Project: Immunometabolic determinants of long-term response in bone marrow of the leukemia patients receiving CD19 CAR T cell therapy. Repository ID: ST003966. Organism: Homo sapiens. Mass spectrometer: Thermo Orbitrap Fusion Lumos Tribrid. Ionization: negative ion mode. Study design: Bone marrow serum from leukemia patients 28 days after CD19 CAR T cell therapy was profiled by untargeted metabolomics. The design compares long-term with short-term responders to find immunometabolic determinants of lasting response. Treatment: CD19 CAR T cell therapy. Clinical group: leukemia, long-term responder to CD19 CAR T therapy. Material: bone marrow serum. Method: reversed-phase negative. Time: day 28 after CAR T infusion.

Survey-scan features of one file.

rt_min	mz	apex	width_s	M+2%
13.01	562.7190	1.5e5	6	-
13.02	299.8632	1.2e6	8	-
13.02	251.8621	1.0e6	8	-
13.02	862.5737	6.9e5	5	-
13.02	863.5716	6.7e5	5	57
13.02	496.7784	5.2e5	7	-
13.02	745.6182	4.0e5	7	-
13.02	254.8756	3.8e5	6	-
13.02	746.6164	3.7e5	6	-
13.02	253.8575	3.5e5	8	-
13.02	781.6329	3.0e5	5	-
13.02	486.7701	2.9e5	8	-
13.02	773.6484	2.8e5	4	-
13.02	416.7860	2.8e5	7	-
13.02	487.7676	2.8e5	7	-
13.02	775.1462	2.7e5	4	-
13.02	862.1105	2.6e5	4	-
13.02	938.0730	2.4e5	4	-
13.02	631.6833	2.3e5	6	-
13.02	848.5418	2.1e5	6	-
13.02	998.4675	2.1e5	4	-
13.02	923.0772	2.1e5	4	-
13.02	997.4696	1.7e5	5	-
13.02	464.7869	1.6e5	5	-
13.02	598.6859	1.5e5	5	-
13.02	611.7203	1.5e5	5	-
13.03	782.6319	3.4e5	6	-
13.03	828.6341	2.7e5	7	-
13.03	759.6511	2.6e5	5	-
13.03	700.1830	2.5e5	4	-
13.03	977.5658	2.1e5	5	-
13.03	753.6956	2.1e5	4	-
13.03	461.7936	1.9e5	5	-
13.03	752.6979	1.9e5	4	-
13.04	633.7027	7.1e5	6	41
13.04	119.9263	6.7e5	9	-
13.04	313.8628	5.5e5	8	-
13.04	146.9373	4.8e5	9	-
13.04	105.9470	4.3e5	9	-
13.04	270.8704	3.6e5	7	-
13.04	315.8581	3.1e5	8	-
13.04	761.6476	3.1e5	6	-
13.04	295.8660	2.2e5	5	-
13.04	1100.4203	2.2e5	10	-
13.04	134.9372	2.1e5	8	-
13.04	301.8609	2.0e5	6	-
13.05	484.7737	7.5e5	9	-
13.05	495.7605	5.6e5	9	-
13.05	604.7676	4.8e5	5	-
13.05	308.9069	4.6e5	6	-
13.05	605.7661	4.6e5	5	-
13.05	494.7622	4.2e5	9	-
13.05	606.7646	3.2e5	5	-
13.05	603.7697	3.1e5	6	-
13.05	309.9050	3.0e5	5	-
13.05	263.9172	3.0e5	5	-
13.05	977.5066	2.6e5	13	-
13.05	417.7839	2.5e5	5	-
13.05	829.6343	2.5e5	6	-
13.05	681.7040	2.4e5	8	-
13.05	754.6939	2.0e5	3	-
13.05	286.8653	1.7e5	6	-
13.05	224.8651	1.6e5	5	-
13.06	314.8606	1.2e6	8	-
13.06	456.8367	8.8e5	6	23
13.06	455.8385	8.2e5	5	-
13.06	306.9094	6.6e5	7	-
13.06	496.7588	3.0e5	9	-
13.06	463.7891	2.4e5	8	-
13.06	666.6728	1.9e5	9	-
13.06	1099.4206	1.8e5	7	-
13.06	667.6706	1.6e5	8	-
13.07	395.8326	3.3e5	12	-
13.07	150.9402	1.8e5	5	-
13.07	158.9786	8.1e5	21	-
13.07	454.8407	3.2e5	8	-
13.07	564.7455	1.6e5	4	-
13.07	415.0213	1.5e5	17	-
13.08	345.8342	1.1e6	13	-
13.08	620.7448	1.1e6	4	-
13.08	621.7430	8.0e5	4	27
13.08	334.8237	6.3e5	12	-
13.08	619.7468	6.1e5	4	-
13.08	137.8924	2.8e5	16	-
13.08	695.6733	2.4e5	4	-
13.08	562.7503	2.4e5	12	-
13.08	547.7422	2.4e5	4	-
13.08	546.7432	2.4e5	4	-
13.08	694.6750	1.9e5	3	-
13.08	459.8296	1.6e5	7	-
13.08	689.7311	1.6e5	4	-
13.09	540.8012	8.6e5	5	-
13.09	324.8826	7.7e5	6	-
13.09	539.8033	7.4e5	5	-
13.09	951.4911	7.3e5	16	-
13.09	394.8343	7.1e5	12	-
13.09	347.8300	6.5e5	13	-
13.09	348.8282	3.3e5	11	-
13.09	183.8979	3.2e5	15	-
13.09	475.8092	2.4e5	5	-
13.09	364.8426	2.4e5	12	-
13.09	618.7484	2.3e5	4	-
13.09	696.6708	2.3e5	4	-
13.09	601.7741	2.2e5	2	-
13.09	602.7719	2.1e5	7	-
13.09	687.7344	1.9e5	3	-
13.09	197.9036	1.6e5	7	-
13.09	262.9944	1.6e5	15	-
13.10	261.9141	1.0e6	16	-
13.10	470.8179	8.7e5	5	-
13.10	146.9612	7.3e5	9	-
13.10	279.8946	6.1e5	5	-
13.10	391.8721	5.5e5	5	-
13.10	453.8432	4.3e5	4	-
13.10	337.8621	4.0e5	9	-
13.10	538.8053	4.0e5	5	-
13.10	452.8451	3.6e5	4	-
13.10	139.9081	3.4e5	12	-
13.10	229.9160	2.5e5	14	-
13.10	978.5126	2.5e5	14	-
13.10	288.8367	2.2e5	10	-
13.10	288.9366	2.1e5	6	-
13.10	178.9490	2.1e5	12	-
13.10	320.8855	1.9e5	6	-
13.10	940.1141	1.9e5	8	-
13.10	619.0214	1.5e5	12	-
13.10	447.0094	1.5e5	19	-
13.10	294.8688	1.5e5	8	-
13.10	303.0075	1.5e5	8	-
13.11	304.9142	6.6e5	6	-
13.11	390.8733	4.5e5	13	-
13.11	329.0045	1.6e5	17	-
13.11	313.8555	1.5e5	4	-
13.11	274.9954	1.5e5	21	-
13.12	384.8057	2.2e5	8	-
13.12	941.1125	2.0e5	6	-
13.12	762.5087	1.8e5	14	-
13.12	392.8698	1.7e5	10	-
13.12	355.0012	1.6e5	15	-
13.12	370.9950	1.6e5	8	-
13.12	431.0157	1.5e5	20	-
13.12	380.9982	1.5e5	12	-
13.13	791.1858	7.5e5	8	-
13.13	792.1846	7.4e5	8	-
13.13	382.8089	6.1e5	8	-
13.13	243.9091	4.1e5	12	-
13.13	178.2960	3.9e5	9	-
13.13	790.1873	3.6e5	9	-
13.13	953.4999	3.2e5	15	-
13.13	773.2136	3.0e5	8	-
13.13	772.2146	2.5e5	8	-
13.13	319.0020	2.2e5	20	-
13.13	363.8760	1.9e5	14	-
13.13	860.1713	1.9e5	9	-
13.13	414.8202	1.7e5	14	-
13.13	851.5641	1.6e5	10	-
13.13	377.0051	1.6e5	4	-
13.13	146.9875	1.5e5	16	-
13.14	878.5919	3.0e5	16	-
13.14	336.8035	2.1e5	7	-
13.14	1298.8958	2.0e5	9	-
13.14	515.0152	1.8e5	19	-
13.14	381.0182	1.5e5	18	-
13.14	543.0093	1.5e5	17	-
13.14	333.0179	1.5e5	20	-
13.15	768.5550	3.1e5	16	-
13.15	388.8421	2.1e5	8	-
13.15	383.8075	2.1e5	9	-
13.15	152.9969	2.0e5	21	-
13.15	321.0176	1.8e5	14	-
13.15	336.9926	1.7e5	18	-
13.15	469.0304	1.6e5	13	-
13.15	582.2355	1.5e5	6	-
13.16	742.5400	1.2e6	14	-
13.16	643.2553	9.3e5	8	-
13.16	352.8655	5.4e5	12	-
13.16	744.5532	4.1e5	13	-
13.16	583.2336	3.4e5	8	-
13.16	343.9949	3.3e5	8	-
13.16	381.8109	2.9e5	8	-
13.16	540.3700	2.9e5	9	-
13.16	880.6057	2.2e5	15	-
13.16	616.3628	1.9e5	8	-
13.16	209.0041	1.8e5	42	-
13.16	839.6009	1.7e5	13	-
13.16	287.1136	1.5e5	16	-
13.17	690.2607	1.2e6	9	14
13.17	856.6045	7.3e5	12	-
13.17	670.2897	6.0e5	9	-
13.17	826.5607	5.5e5	14	-
13.17	238.0775	4.6e5	14	-
13.17	776.5455	3.8e5	12	-
13.17	852.5753	3.7e5	12	-
13.17	145.9417	3.2e5	26	-
13.17	850.5602	2.9e5	12	-
13.17	242.9435	2.7e5	17	-
13.17	1297.8929	2.2e5	6	-
13.17	794.1833	2.2e5	8	-
13.17	188.9980	2.0e5	14	-
13.17	590.3471	1.5e5	7	-
13.18	255.2330	6.6e5	11	-
13.18	1037.6703	2.4e5	6	-
13.18	383.0145	1.9e5	21	-
13.18	859.1728	1.8e5	8	-
13.18	769.5587	1.7e5	9	-
13.18	159.0663	1.7e5	23	-
13.18	186.9988	1.6e5	10	-
13.19	745.5515	9.2e5	14	28
13.19	362.8754	7.5e5	20	-
13.19	711.2431	5.6e5	8	-
13.19	351.8675	3.9e5	13	-
13.19	642.2568	3.5e5	8	-
13.19	457.2368	3.2e5	16	-
13.19	838.5965	3.0e5	13	-
13.19	770.5696	2.8e5	12	-
13.19	812.5816	2.7e5	13	-
13.19	329.9018	2.5e5	14	-
13.19	481.2577	2.3e5	9	-
13.19	143.0714	2.1e5	20	-
13.19	273.0166	2.0e5	15	-
13.19	359.2076	2.0e5	17	-
13.19	353.8638	2.0e5	13	-
13.19	405.0175	1.9e5	15	-
13.19	248.0800	1.9e5	20	-
13.19	273.1343	1.8e5	16	-
13.19	775.5974	1.7e5	13	-
13.19	738.2763	1.7e5	8	-
13.19	533.0059	1.6e5	12	-
13.19	443.0155	1.5e5	11	-
13.19	361.8897	1.5e5	13	-
13.20	855.5951	1.0e6	14	-
13.20	508.3408	5.8e5	14	-
13.20	727.2649	4.3e5	9	-
13.20	806.5820	4.3e5	15	-
13.20	324.8706	4.1e5	12	-
13.20	710.2442	3.9e5	8	-
13.20	224.0619	3.6e5	15	-
13.20	323.8730	2.9e5	15	-
13.20	245.1030	2.4e5	17	-
13.20	671.2924	2.2e5	10	-
13.20	285.9893	2.2e5	8	-
13.20	816.5764	1.9e5	11	-
13.20	720.5382	1.9e5	11	-
13.20	682.2617	1.8e5	7	-
13.20	824.5452	1.8e5	11	-
13.20	435.2523	1.7e5	14	-
13.21	530.3024	1.1e6	11	29
13.21	187.9418	1.0e6	20	-
13.21	1036.6673	7.2e5	8	-
13.21	612.2618	4.7e5	11	-
13.21	564.3308	3.8e5	14	-
13.21	870.5481	3.6e5	11	-
13.21	157.9313	2.4e5	15	-
13.21	328.9039	2.0e5	12	-
13.21	777.5488	1.7e5	11	-
13.21	685.5293	1.6e5	13	-
13.21	717.5201	1.6e5	10	-
13.22	173.0455	4.7e5	18	-
13.22	203.9367	3.9e5	11	-
13.22	792.5324	2.4e5	12	-
13.22	749.2465	1.6e5	8	-
13.23	681.2594	4.1e5	8	-
13.23	333.8949	1.8e5	14	-
13.23	177.9031	1.7e5	11	-
13.24	719.5352	4.0e5	13	-
13.24	232.9320	3.6e5	16	-
13.24	676.3062	2.1e5	8	-
13.25	173.9262	5.5e5	14	-
13.25	189.9316	4.2e5	26	-
13.25	164.9273	1.6e5	15	-
13.25	131.0350	1.6e5	30	-
13.25	186.9339	1.5e5	16	-
13.26	129.9363	7.6e5	14	-
13.26	299.9193	4.2e5	12	-
13.26	280.9381	3.7e5	8	-
13.26	231.0875	2.9e5	21	-
13.27	215.0924	2.8e5	19	-
13.27	254.9390	2.7e5	7	-
13.27	229.9373	2.2e5	12	-
13.28	178.9574	4.1e5	9	-
13.28	377.2003	2.4e5	12	-
13.29	232.9518	2.7e5	11	-
13.29	306.9377	1.8e5	8	-
13.30	184.9504	5.0e5	11	-
13.31	204.9565	1.1e6	11	-
13.31	158.9511	2.9e5	10	-
13.31	210.9496	1.6e5	9	-
13.32	640.2562	2.9e5	14	-
13.33	714.2791	2.0e5	7	43
13.34	256.9551	8.7e5	19	-
13.34	634.3344	4.1e5	11	-
13.34	178.2981	3.2e5	15	-
13.34	389.8396	1.8e5	21	-
13.35	685.2551	3.8e5	16	-
13.35	289.8856	1.9e5	18	-
13.36	556.3177	2.7e5	11	-
13.36	335.8911	2.3e5	18	-
13.36	110.9844	1.6e5	19	-
13.37	507.3286	8.8e5	12	-
13.37	619.2896	8.2e5	16	-
13.37	686.2603	3.3e5	14	-
13.37	136.9836	2.1e5	20	-
13.38	338.8592	8.5e5	18	-
13.38	524.7737	1.9e5	14	38
13.39	339.8571	6.7e5	17	-
13.39	711.2698	3.5e5	13	-
13.39	329.8283	2.7e5	14	-
13.39	666.2720	2.7e5	13	-
13.39	321.8722	2.6e5	18	-
13.39	486.7880	1.6e5	16	-
13.40	309.8567	3.5e5	21	-
13.40	310.8552	3.1e5	20	-
13.40	194.9886	1.9e5	63	-
13.41	152.9786	3.7e5	23	-
13.41	712.2757	3.4e5	11	-
13.42	136.9098	7.9e5	17	-
13.42	128.9749	6.7e5	20	-
13.42	258.9158	4.1e5	18	-
13.42	386.8409	2.6e5	14	-
13.42	181.9769	2.0e5	20	-
13.42	456.7862	1.9e5	15	-
13.43	178.9778	7.7e5	20	-
13.43	340.8356	4.0e5	13	-
13.43	365.8843	3.6e5	22	-
13.43	349.8670	3.5e5	17	-
13.43	335.8620	3.0e5	13	-
13.43	138.9069	3.0e5	13	-
13.43	484.7899	2.4e5	13	-
13.43	466.8172	2.3e5	14	-
13.43	326.9035	2.2e5	16	-
13.43	143.9390	2.1e5	17	-
13.43	119.9315	1.6e5	17	-
13.43	181.8976	1.6e5	20	-
13.43	153.9000	1.6e5	12	-
13.43	297.9011	1.6e5	22	-
13.43	241.8993	1.5e5	17	-
13.43	408.8234	1.5e5	14	-
13.44	180.8997	1.1e6	17	-
13.44	170.8709	6.8e5	17	-
13.44	172.8679	4.3e5	17	-
13.44	182.8967	3.7e5	17	-
13.44	188.9331	3.7e5	20	-
13.44	187.9288	2.7e5	17	-
13.44	472.8338	2.2e5	13	-
13.45	334.8635	3.1e5	13	-
13.45	328.8287	2.5e5	14	-
13.45	304.9092	1.7e5	12	-
13.45	388.8741	1.6e5	17	-
13.48	209.9268	6.9e5	25	-
13.48	326.8301	6.1e5	11	-
13.48	229.8743	5.9e5	21	-
13.48	305.8608	3.9e5	15	-
13.48	257.9135	2.4e5	18	-
13.48	183.9132	1.8e5	21	-
13.49	233.9308	8.7e5	23	-
13.49	498.7842	7.3e5	14	24
13.49	320.8866	7.0e5	19	-
13.49	126.8810	6.8e5	16	-
13.49	453.7869	5.7e5	13	45
13.49	285.9085	5.6e5	21	-
13.49	521.7739	5.5e5	13	-
13.49	375.8434	4.9e5	15	-
13.49	128.8781	4.8e5	15	-
13.49	207.9186	3.4e5	14	-
13.49	144.9432	3.2e5	18	-
13.49	482.7896	3.0e5	11	-
13.49	385.8332	2.8e5	15	-
13.49	231.8712	2.8e5	21	-
13.49	523.7745	2.2e5	15	-
13.49	404.8466	2.1e5	13	-
13.49	263.8660	2.0e5	14	-
13.49	566.7717	1.9e5	11	-
13.49	496.7891	1.8e5	12	-
13.49	443.8314	1.8e5	14	-
13.49	599.7175	1.8e5	12	-
13.49	199.8869	1.5e5	11	-
13.49	451.7914	1.5e5	12	-
13.50	136.8629	7.3e5	15	-
13.50	160.8421	5.9e5	17	-
13.50	123.9464	5.9e5	19	-
13.50	162.8391	5.3e5	17	-
13.50	297.8273	3.8e5	17	-
13.50	187.8611	3.5e5	12	-
13.50	105.9359	2.9e5	18	-
13.50	379.1903	2.4e5	20	-
13.50	275.8795	2.4e5	20	-
13.50	240.9109	2.3e5	19	-
13.50	437.8144	1.9e5	15	-
13.50	164.8361	1.8e5	17	-
13.50	143.9355	1.6e5	24	-
13.51	189.8581	2.1e5	12	-
13.52	344.8665	2.1e5	22	-
13.53	197.8898	3.7e5	12	-
13.53	469.7815	3.3e5	13	-
13.53	191.9364	1.7e5	21	-
13.54	356.8306	2.6e5	18	-
13.54	434.1433	2.6e5	16	-
13.55	199.8984	2.3e5	16	-
13.57	118.9268	4.2e5	5	-
13.57	221.8425	2.6e5	17	-
